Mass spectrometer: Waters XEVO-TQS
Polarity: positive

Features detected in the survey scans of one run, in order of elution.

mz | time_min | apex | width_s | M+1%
129.971 | 0.50 | 2.5e6 | 7 | -
130.676 | 0.50 | 2.4e6 | 19 | -
155.716 | 0.50 | 2.1e6 | 13 | -
138.873 | 0.52 | 2.4e6 | 9 | -
156.036 | 0.52 | 2.2e6 | 9 | -
130.227 | 0.52 | 2.1e6 | 13 | -
148.543 | 0.53 | 3.1e6 | 15 | -
131.957 | 0.53 | 3.0e6 | 16 | -
113.192 | 0.53 | 2.7e6 | 59 | -
61.317 | 0.53 | 2.2e6 | 19 | -
132.917 | 0.53 | 2.1e6 | 9 | -
133.686 | 0.55 | 2.8e6 | 10 | -
124.336 | 0.55 | 2.8e6 | 13 | -
139.065 | 0.55 | 2.7e6 | 14 | -
100.192 | 0.55 | 2.6e6 | 22 | -
160.134 | 0.55 | 2.4e6 | 22 | -
75.022 | 0.55 | 2.1e6 | 17 | -
166.282 | 0.55 | 1.9e6 | 9 | -
199.454 | 0.57 | 4.0e6 | 11 | -
73.485 | 0.57 | 2.9e6 | 14 | -
182.996 | 0.57 | 2.9e6 | 25 | -
155.780 | 0.57 | 2.4e6 | 7 | -
138.681 | 0.57 | 2.4e6 | 21 | -
88.279 | 0.57 | 2.3e6 | 18 | -
166.154 | 0.57 | 2.2e6 | 16 | -
166.923 | 0.57 | 1.7e6 | 7 | -
144.829 | 0.58 | 4.4e6 | 17 | -
97.566 | 0.58 | 3.2e6 | 21 | -
138.937 | 0.58 | 3.1e6 | 18 | -
134.070 | 0.58 | 2.5e6 | 5 | -
140.602 | 0.58 | 2.5e6 | 29 | -
166.026 | 0.58 | 2.5e6 | 12 | -
85.333 | 0.58 | 2.2e6 | 10 | -
115.050 | 0.58 | 2.1e6 | 5 | -
166.987 | 0.60 | 2.5e6 | 9 | -
116.394 | 0.60 | 2.3e6 | 10 | -
219.049 | 0.60 | 2.0e6 | 9 | -
165.962 | 0.60 | 2.0e6 | 5 | -
85.077 | 0.62 | 3.1e6 | 31 | -
144.124 | 0.62 | 2.8e6 | 8 | -
150.464 | 0.62 | 2.7e6 | 27 | -
219.177 | 0.62 | 2.7e6 | 34 | -
143.740 | 0.62 | 2.5e6 | 17 | -
119.212 | 0.62 | 2.3e6 | 8 | -
96.925 | 0.62 | 2.0e6 | 7 | -
130.996 | 0.64 | 2.7e6 | 13 | -
140.538 | 0.64 | 2.2e6 | 10 | -
218.729 | 0.65 | 2.7e6 | 19 | -
97.118 | 0.65 | 2.1e6 | 4 | -
180.435 | 0.67 | 3.2e6 | 7 | -
156.676 | 0.67 | 3.1e6 | 14 | -
145.341 | 0.67 | 2.9e6 | 22 | -
96.861 | 0.67 | 2.8e6 | 8 | -
177.489 | 0.67 | 2.3e6 | 15 | -
156.228 | 0.67 | 2.2e6 | 6 | -
99.999 | 0.67 | 1.9e6 | 10 | -
140.666 | 0.69 | 3.2e6 | 39 | -
185.110 | 0.69 | 2.8e6 | 9 | -
97.502 | 0.69 | 2.7e6 | 14 | -
161.479 | 0.69 | 2.1e6 | 16 | -
74.894 | 0.69 | 2.1e6 | 18 | -
160.198 | 0.69 | 1.8e6 | 9 | -
156.868 | 0.72 | 3.1e6 | 41 | -
143.676 | 0.72 | 3.0e6 | 31 | -
100.256 | 0.72 | 2.2e6 | 18 | -
85.974 | 0.72 | 2.1e6 | 12 | -
123.567 | 0.74 | 3.8e6 | 40 | -
131.060 | 0.74 | 3.6e6 | 14 | -
84.821 | 0.74 | 3.6e6 | 51 | -
123.503 | 0.74 | 3.2e6 | 25 | -
131.829 | 0.74 | 3.1e6 | 17 | -
132.277 | 0.74 | 2.8e6 | 5 | -
165.514 | 0.74 | 2.7e6 | 20 | -
131.124 | 0.74 | 2.5e6 | 17 | -
130.740 | 0.74 | 2.3e6 | 7 | -
139.129 | 0.74 | 2.2e6 | 6 | -
100.832 | 0.74 | 1.7e6 | 9 | -
112.808 | 0.75 | 2.8e6 | 6 | -
115.562 | 0.75 | 2.7e6 | 34 | -
99.935 | 0.75 | 2.2e6 | 13 | -
118.956 | 0.75 | 2.2e6 | 15 | -
162.056 | 0.75 | 1.7e6 | 7 | -
100.128 | 0.77 | 2.4e6 | 22 | -
116.394 | 0.77 | 2.3e6 | 16 | -
183.124 | 0.77 | 2.3e6 | 37 | -
133.686 | 0.77 | 1.8e6 | 6 | -
149.376 | 0.77 | 1.8e6 | 9 | -
116.266 | 0.79 | 3.3e6 | 35 | -
218.793 | 0.79 | 2.2e6 | 14 | -
87.575 | 0.79 | 2.1e6 | 20 | -
133.045 | 0.79 | 1.9e6 | 15 | -
74.382 | 0.80 | 3.3e6 | 37 | -
131.893 | 0.80 | 3.2e6 | 54 | -
200.415 | 0.80 | 2.3e6 | 14 | -
139.257 | 0.80 | 2.1e6 | 6 | -
279.434 | 0.82 | 3.9e6 | 19 | -
87.959 | 0.82 | 3.3e6 | 53 | -
143.996 | 0.82 | 3.2e6 | 35 | -
143.932 | 0.82 | 3.0e6 | 6 | -
99.999 | 0.82 | 2.9e6 | 9 | -
55.616 | 0.82 | 2.4e6 | 11 | -
115.498 | 0.82 | 2.2e6 | 17 | -
156.164 | 0.82 | 2.0e6 | 11 | -
144.060 | 0.84 | 3.1e6 | 26 | -
183.509 | 0.84 | 3.1e6 | 18 | -
85.205 | 0.84 | 3.0e6 | 40 | -
110.567 | 0.84 | 2.7e6 | 21 | -
118.444 | 0.85 | 2.6e6 | 25 | -
144.252 | 0.85 | 2.3e6 | 4 | -
133.750 | 0.85 | 2.3e6 | 10 | -
159.814 | 0.85 | 2.1e6 | 6 | -
156.612 | 0.85 | 1.9e6 | 15 | -
144.637 | 0.87 | 3.7e6 | 45 | -
55.681 | 0.87 | 2.8e6 | 13 | -
113.128 | 0.87 | 2.6e6 | 24 | -
121.582 | 0.87 | 2.1e6 | 21 | -
165.962 | 0.87 | 2.0e6 | 10 | -
96.733 | 0.87 | 1.7e6 | 8 | -
143.868 | 0.89 | 2.7e6 | 24 | -
132.277 | 0.89 | 2.5e6 | 17 | -
165.770 | 0.89 | 2.2e6 | 7 | -
184.405 | 0.90 | 4.7e6 | 40 | -
60.548 | 0.90 | 3.0e6 | 36 | -
56.257 | 0.90 | 2.1e6 | 21 | -
74.766 | 0.90 | 1.8e6 | 11 | -
105.956 | 0.92 | 3.1e6 | 13 | -
113.064 | 0.92 | 2.7e6 | 17 | -
100.064 | 0.92 | 2.5e6 | 21 | -
184.469 | 0.92 | 2.3e6 | 11 | -
112.744 | 0.92 | 2.2e6 | 16 | -
166.730 | 0.92 | 2.2e6 | 12 | -
155.844 | 0.92 | 1.9e6 | 13 | -
88.279 | 0.94 | 3.4e6 | 17 | -
99.359 | 0.94 | 3.3e6 | 38 | -
132.149 | 0.94 | 3.1e6 | 21 | -
56.065 | 0.94 | 2.7e6 | 8 | -
112.872 | 0.94 | 2.7e6 | 13 | -
131.188 | 0.94 | 2.5e6 | 9 | -
183.060 | 0.94 | 2.5e6 | 7 | -
130.740 | 0.94 | 2.4e6 | 12 | -
106.148 | 0.94 | 2.2e6 | 10 | -
96.925 | 0.94 | 2.2e6 | 11 | -
175.248 | 0.94 | 1.6e6 | 7 | -
115.754 | 0.95 | 3.6e6 | 280 | -
106.212 | 0.95 | 2.9e6 | 6 | -
56.321 | 0.95 | 2.8e6 | 11 | -
127.602 | 0.95 | 2.4e6 | 17 | -
138.937 | 0.95 | 2.2e6 | 11 | -
171.021 | 0.95 | 1.6e6 | 7 | -
165.450 | 0.97 | 2.8e6 | 37 | -
199.454 | 0.97 | 2.8e6 | 21 | -
157.125 | 0.97 | 2.4e6 | 15 | -
143.548 | 0.97 | 2.0e6 | 13 | -
133.878 | 0.99 | 3.5e6 | 13 | -
133.942 | 0.99 | 2.9e6 | 29 | -
130.035 | 0.99 | 2.4e6 | 17 | -
87.639 | 0.99 | 2.2e6 | 10 | -
142.523 | 0.99 | 2.1e6 | 6 | -
166.026 | 0.99 | 2.1e6 | 7 | -
167.051 | 1.00 | 3.6e6 | 20 | -
74.830 | 1.00 | 2.3e6 | 12 | -
112.808 | 1.00 | 2.3e6 | 6 | -
138.873 | 1.00 | 2.1e6 | 11 | -
145.277 | 1.02 | 3.3e6 | 48 | -
156.676 | 1.02 | 2.5e6 | 12 | -
198.686 | 1.02 | 2.4e6 | 7 | -
139.193 | 1.02 | 2.4e6 | 20 | -
74.574 | 1.02 | 2.0e6 | 10 | -
56.193 | 1.04 | 2.7e6 | 46 | -
56.001 | 1.04 | 2.6e6 | 36 | -
129.715 | 1.04 | 2.4e6 | 10 | -
119.020 | 1.04 | 2.1e6 | 6 | -
60.612 | 1.05 | 3.3e6 | 21 | -
157.060 | 1.05 | 3.2e6 | 43 | -
97.566 | 1.05 | 2.8e6 | 10 | -
85.269 | 1.05 | 2.4e6 | 25 | -
132.341 | 1.07 | 2.6e6 | 10 | -
143.292 | 1.07 | 2.6e6 | 26 | -
165.514 | 1.07 | 2.3e6 | 10 | -
162.120 | 1.07 | 2.1e6 | 9 | -
156.868 | 1.09 | 2.6e6 | 4 | -
85.333 | 1.09 | 1.9e6 | 9 | -
278.666 | 1.10 | 4.6e6 | 31 | -
131.764 | 1.10 | 2.8e6 | 43 | -
84.757 | 1.10 | 2.7e6 | 20 | -
156.036 | 1.10 | 2.3e6 | 6 | -
144.252 | 1.10 | 2.3e6 | 17 | -
55.873 | 1.12 | 3.7e6 | 101 | -
144.124 | 1.12 | 3.1e6 | 24 | -
218.985 | 1.12 | 2.7e6 | 12 | -
130.932 | 1.12 | 2.7e6 | 28 | -
132.917 | 1.12 | 2.5e6 | 7 | -
100.192 | 1.14 | 3.3e6 | 17 | -
56.065 | 1.14 | 2.8e6 | 9 | -
112.936 | 1.14 | 2.6e6 | 4 | -
99.743 | 1.14 | 2.5e6 | 9 | -
133.045 | 1.14 | 2.4e6 | 9 | -
87.831 | 1.15 | 4.2e6 | 12 | -
116.394 | 1.15 | 3.5e6 | 5 | -
131.829 | 1.15 | 2.9e6 | 27 | -
143.740 | 1.15 | 2.9e6 | 78 | -
141.243 | 1.15 | 2.7e6 | 28 | -
132.149 | 1.15 | 2.4e6 | 7 | -
509.362 | 1.17 | 5.6e6 | 12 | -
530.362 | 1.17 | 5.6e6 | 17 | -
545.728 | 1.17 | 5.4e6 | 9 | -
546.048 | 1.17 | 4.9e6 | 8 | -
509.682 | 1.17 | 4.7e6 | 7 | -
121.582 | 1.17 | 4.1e6 | 8 | -
131.957 | 1.17 | 4.0e6 | 30 | -
509.938 | 1.17 | 3.7e6 | 8 | -
129.971 | 1.17 | 3.6e6 | 7 | -
509.874 | 1.17 | 3.5e6 | 8 | -
85.077 | 1.17 | 3.3e6 | 20 | -
510.002 | 1.17 | 3.1e6 | 7 | -
218.921 | 1.17 | 2.9e6 | 34 | -
113.000 | 1.17 | 2.8e6 | 39 | -
133.814 | 1.17 | 2.5e6 | 10 | -
134.070 | 1.17 | 2.4e6 | 15 | -
530.810 | 1.17 | 2.3e6 | 8 | -
131.700 | 1.17 | 1.9e6 | 9 | -
545.984 | 1.19 | 4.9e6 | 7 | -
530.490 | 1.19 | 4.0e6 | 13 | -
545.792 | 1.19 | 3.9e6 | 8 | -
545.536 | 1.19 | 3.7e6 | 6 | -
545.920 | 1.19 | 3.6e6 | 7 | -
510.066 | 1.19 | 3.1e6 | 10 | -
509.746 | 1.19 | 2.8e6 | 11 | -
199.326 | 1.19 | 2.3e6 | 30 | -
145.341 | 1.19 | 2.2e6 | 12 | -
130.163 | 1.20 | 5.3e6 | 12 | -
530.426 | 1.20 | 5.3e6 | 7 | -
509.490 | 1.20 | 4.6e6 | 10 | -
545.600 | 1.20 | 4.2e6 | 8 | -
530.554 | 1.20 | 3.8e6 | 10 | -
132.021 | 1.20 | 3.6e6 | 48 | -
509.618 | 1.20 | 3.3e6 | 8 | -
130.292 | 1.20 | 3.0e6 | 15 | -
129.587 | 1.20 | 2.8e6 | 6 | -
130.356 | 1.20 | 2.5e6 | 8 | -
130.227 | 1.22 | 4.9e6 | 9 | -
148.543 | 1.22 | 4.6e6 | 11 | -
129.779 | 1.22 | 4.5e6 | 9 | -
129.715 | 1.22 | 3.7e6 | 8 | -
129.907 | 1.22 | 3.7e6 | 12 | -
130.099 | 1.22 | 3.5e6 | 13 | -
279.434 | 1.22 | 3.2e6 | 11 | -
105.956 | 1.22 | 3.0e6 | 9 | -
510.258 | 1.22 | 2.5e6 | 7 | -
128.370 | 1.22 | 2.1e6 | 6 | -
428.369 | 1.24 | 5.5e6 | 12 | -
148.991 | 1.24 | 5.1e6 | 14 | -
509.554 | 1.24 | 4.5e6 | 7 | -
149.312 | 1.24 | 4.3e6 | 8 | -
428.433 | 1.24 | 4.2e6 | 11 | -
129.843 | 1.24 | 4.0e6 | 9 | -
545.664 | 1.24 | 3.6e6 | 8 | -
427.472 | 1.24 | 3.5e6 | 5 | -
148.479 | 1.24 | 3.4e6 | 6 | -
87.639 | 1.24 | 2.9e6 | 20 | -
87.703 | 1.25 | 3.2e6 | 20 | -
127.666 | 1.25 | 2.9e6 | 32 | -
87.767 | 1.27 | 3.7e6 | 48 | -
85.269 | 1.27 | 2.9e6 | 8 | -
144.188 | 1.27 | 2.2e6 | 6 | -
529.401 | 1.29 | 3.4e6 | 15 | -
138.937 | 1.29 | 2.7e6 | 16 | -
552.002 | 1.30 | 3.3e6 | 9 | -
83.092 | 1.30 | 3.2e6 | 5 | -
142.587 | 1.30 | 3.0e6 | 40 | -
139.193 | 1.30 | 2.8e6 | 13 | -
552.194 | 1.30 | 2.5e6 | 4 | -
162.184 | 1.30 | 2.3e6 | 7 | -
56.257 | 1.30 | 2.2e6 | 10 | -
263.106 | 1.32 | 5.4e6 | 6 | -
143.228 | 1.32 | 4.0e6 | 60 | -
552.130 | 1.32 | 3.8e6 | 8 | -
551.554 | 1.32 | 3.6e6 | 8 | -
88.215 | 1.32 | 3.1e6 | 12 | -
100.128 | 1.32 | 2.6e6 | 9 | -
142.715 | 1.34 | 3.8e6 | 12 | -
156.676 | 1.34 | 3.6e6 | 13 | -
551.874 | 1.34 | 3.4e6 | 13 | -
122.222 | 1.35 | 4.1e6 | 64 | -
98.206 | 1.35 | 3.7e6 | 15 | -
116.266 | 1.35 | 2.9e6 | 13 | -
199.518 | 1.37 | 4.3e6 | 47 | -
140.666 | 1.37 | 3.4e6 | 58 | -
143.932 | 1.37 | 2.8e6 | 21 | -
116.074 | 1.37 | 2.7e6 | 9 | -
55.809 | 1.37 | 2.3e6 | 19 | -
219.177 | 1.39 | 3.1e6 | 44 | -
142.459 | 1.39 | 3.1e6 | 9 | -
138.873 | 1.39 | 3.0e6 | 13 | -
97.950 | 1.40 | 4.6e6 | 16 | -
111.399 | 1.40 | 3.4e6 | 11 | -
132.917 | 1.40 | 3.1e6 | 7 | -
140.602 | 1.40 | 3.0e6 | 70 | -
130.996 | 1.40 | 2.8e6 | 5 | -
140.538 | 1.40 | 2.6e6 | 12 | -
143.676 | 1.40 | 2.3e6 | 5 | -
96.925 | 1.40 | 2.2e6 | 25 | -
157.125 | 1.42 | 3.3e6 | 48 | -
140.858 | 1.42 | 3.3e6 | 8 | -
130.932 | 1.42 | 2.6e6 | 13 | -
106.020 | 1.42 | 2.6e6 | 10 | -
106.340 | 1.42 | 2.4e6 | 4 | -
87.895 | 1.44 | 3.9e6 | 8 | -
144.252 | 1.44 | 3.1e6 | 18 | -
140.794 | 1.44 | 3.0e6 | 56 | -
106.148 | 1.44 | 2.9e6 | 10 | -
99.871 | 1.44 | 2.8e6 | 31 | -
218.857 | 1.44 | 2.7e6 | 7 | -
144.573 | 1.44 | 2.0e6 | 11 | -
181.459 | 1.45 | 4.0e6 | 31 | -
199.006 | 1.45 | 3.5e6 | 95 | -
97.630 | 1.45 | 2.9e6 | 46 | -
139.257 | 1.45 | 2.6e6 | 7 | -
139.129 | 1.45 | 2.6e6 | 6 | -
257.086 | 1.45 | 2.5e6 | 8 | -
105.635 | 1.45 | 2.4e6 | 8 | -
105.827 | 1.45 | 2.2e6 | 11 | -
199.262 | 1.47 | 4.1e6 | 8 | -
279.434 | 1.47 | 4.0e6 | 11 | -
98.078 | 1.47 | 3.7e6 | 67 | -
198.750 | 1.47 | 3.1e6 | 90 | -
84.693 | 1.47 | 2.6e6 | 14 | -
143.356 | 1.47 | 2.6e6 | 25 | -
113.192 | 1.47 | 2.5e6 | 25 | -
219.241 | 1.47 | 2.5e6 | 6 | -
144.060 | 1.49 | 3.8e6 | 47 | -
133.942 | 1.49 | 3.2e6 | 31 | -
121.582 | 1.49 | 3.0e6 | 43 | -
219.113 | 1.49 | 2.9e6 | 10 | -
144.765 | 1.49 | 2.8e6 | 29 | -
113.320 | 1.49 | 2.8e6 | 6 | -
144.829 | 1.49 | 2.8e6 | 19 | -
218.985 | 1.49 | 2.8e6 | 22 | -
427.472 | 1.49 | 2.5e6 | 9 | -
143.996 | 1.49 | 2.4e6 | 10 | -
132.085 | 1.49 | 2.4e6 | 10 | -
218.921 | 1.50 | 4.2e6 | 12 | -
164.169 | 1.50 | 3.2e6 | 6 | -
199.326 | 1.50 | 2.8e6 | 21 | -
184.405 | 1.50 | 2.7e6 | 13 | -
134.198 | 1.50 | 2.6e6 | 14 | -
164.041 | 1.50 | 2.6e6 | 7 | -
428.433 | 1.50 | 2.5e6 | 6 | -
163.913 | 1.50 | 2.5e6 | 9 | -
156.484 | 1.50 | 2.5e6 | 9 | -
141.435 | 1.50 | 2.4e6 | 8 | -
161.927 | 1.50 | 2.2e6 | 11 | -
113.128 | 1.50 | 2.2e6 | 19 | -
149.376 | 1.50 | 2.2e6 | 7 | -
149.248 | 1.52 | 3.5e6 | 49 | -
121.646 | 1.52 | 3.4e6 | 15 | -
145.149 | 1.52 | 3.4e6 | 106 | -
131.124 | 1.52 | 3.3e6 | 13 | -
127.666 | 1.52 | 2.8e6 | 8 | -
112.680 | 1.52 | 2.8e6 | 8 | -
56.193 | 1.52 | 2.4e6 | 8 | -
143.868 | 1.54 | 3.8e6 | 6 | -
145.277 | 1.54 | 3.5e6 | 38 | -
145.021 | 1.54 | 3.1e6 | 14 | -
162.248 | 1.54 | 2.6e6 | 8 | -
74.382 | 1.55 | 3.0e6 | 22 | -
165.770 | 1.55 | 2.8e6 | 8 | -
144.701 | 1.55 | 2.6e6 | 14 | -
143.292 | 1.57 | 3.7e6 | 23 | -
144.893 | 1.57 | 3.3e6 | 50 | -
120.813 | 1.57 | 3.2e6 | 10 | -
156.740 | 1.57 | 2.9e6 | 36 | -
87.703 | 1.57 | 2.6e6 | 26 | -
529.786 | 1.57 | 2.4e6 | 8 | -
84.821 | 1.57 | 2.4e6 | 18 | -
85.269 | 1.57 | 2.3e6 | 10 | -
132.341 | 1.57 | 2.2e6 | 9 | -
198.686 | 1.59 | 3.4e6 | 29 | -
98.398 | 1.59 | 3.4e6 | 61 | -
161.479 | 1.59 | 3.3e6 | 42 | -
141.050 | 1.59 | 3.2e6 | 41 | -
149.312 | 1.59 | 3.1e6 | 24 | -
73.485 | 1.59 | 2.7e6 | 9 | -
218.793 | 1.59 | 2.6e6 | 7 | -
156.932 | 1.59 | 2.3e6 | 13 | -
75.150 | 1.59 | 2.2e6 | 9 | -
199.198 | 1.60 | 3.9e6 | 33 | -
143.804 | 1.60 | 3.5e6 | 118 | -
116.394 | 1.62 | 2.7e6 | 18 | -
129.075 | 1.62 | 2.6e6 | 10 | -
106.212 | 1.62 | 2.2e6 | 7 | -
99.359 | 1.64 | 4.8e6 | 32 | -
200.415 | 1.64 | 3.0e6 | 30 | -
112.936 | 1.64 | 2.5e6 | 18 | -
159.430 | 1.64 | 2.1e6 | 16 | -
99.807 | 1.64 | 2.1e6 | 16 | -
163.272 | 1.64 | 2.1e6 | 12 | -
85.013 | 1.65 | 3.5e6 | 56 | -
85.141 | 1.65 | 3.3e6 | 58 | -
85.205 | 1.65 | 2.9e6 | 10 | -
